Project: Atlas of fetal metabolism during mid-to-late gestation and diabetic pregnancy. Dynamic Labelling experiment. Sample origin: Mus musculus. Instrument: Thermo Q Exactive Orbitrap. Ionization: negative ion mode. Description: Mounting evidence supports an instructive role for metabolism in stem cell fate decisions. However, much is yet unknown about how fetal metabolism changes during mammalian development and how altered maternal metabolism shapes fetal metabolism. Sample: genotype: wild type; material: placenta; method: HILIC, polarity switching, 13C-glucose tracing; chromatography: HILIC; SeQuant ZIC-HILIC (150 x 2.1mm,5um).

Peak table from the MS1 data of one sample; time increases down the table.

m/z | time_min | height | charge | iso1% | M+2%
161.0816 | 19.14 | 1.1e4 | - | - | -
215.0554 | 19.14 | 1.1e4 | - | - | -
168.0763 | 19.14 | 9.4e3 | - | - | -
174.0768 | 19.14 | 8.4e3 | - | - | -
156.9547 | 19.20 | 1.3e4 | - | - | -
134.8930 | 19.20 | 1.3e4 | - | - | -
240.9486 | 19.20 | 1.1e4 | - | - | -
416.8302 | 19.20 | 9.4e3 | - | - | -
376.8586 | 19.25 | 9.3e4 | - | - | -
158.0455 | 19.25 | 9.7e3 | - | - | -
250.0355 | 19.25 | 8.0e3 | - | - | -
135.0378 | 19.30 | 1.0e4 | - | - | -
118.9500 | 19.30 | 8.7e3 | - | - | -
255.9174 | 19.36 | 2.9e4 | - | - | -
366.8494 | 19.36 | 1.5e4 | - | - | -
397.8363 | 19.36 | 1.2e4 | - | - | -
262.1437 | 19.36 | 9.7e3 | - | - | -
79.0287 | 19.41 | 1.1e4 | - | - | -
274.8907 | 19.41 | 9.3e3 | - | - | -
436.8672 | 19.47 | 1.1e4 | - | - | -
233.9353 | 19.53 | 1.4e4 | - | - | -
137.0228 | 19.53 | 1.1e4 | - | - | -
377.8399 | 19.53 | 1.0e4 | - | - | -
125.0956 | 19.53 | 8.6e3 | - | - | -
316.8812 | 19.58 | 2.3e4 | - | - | -
94.9946 | 19.58 | 1.2e4 | - | - | -
374.8507 | 19.58 | 1.0e4 | - | - | -
122.0708 | 19.58 | 9.8e3 | - | - | -
514.8146 | 19.64 | 9.2e3 | - | - | -
248.0784 | 19.69 | 1.0e4 | - | - | -
295.9098 | 19.69 | 9.7e3 | - | - | -
128.0701 | 19.69 | 9.4e3 | - | - | -
314.8968 | 19.69 | 9.1e3 | - | - | -
169.0603 | 19.69 | 8.7e3 | - | - | -
234.8709 | 19.75 | 8.4e3 | - | - | -
94.0031 | 19.80 | 9.3e3 | - | - | -
262.1437 | 19.86 | 1.1e4 | - | - | -
574.7806 | 19.86 | 1.0e4 | - | - | -
330.9200 | 19.91 | 4.4e4 | - | - | -
274.9170 | 19.91 | 8.9e3 | - | - | -
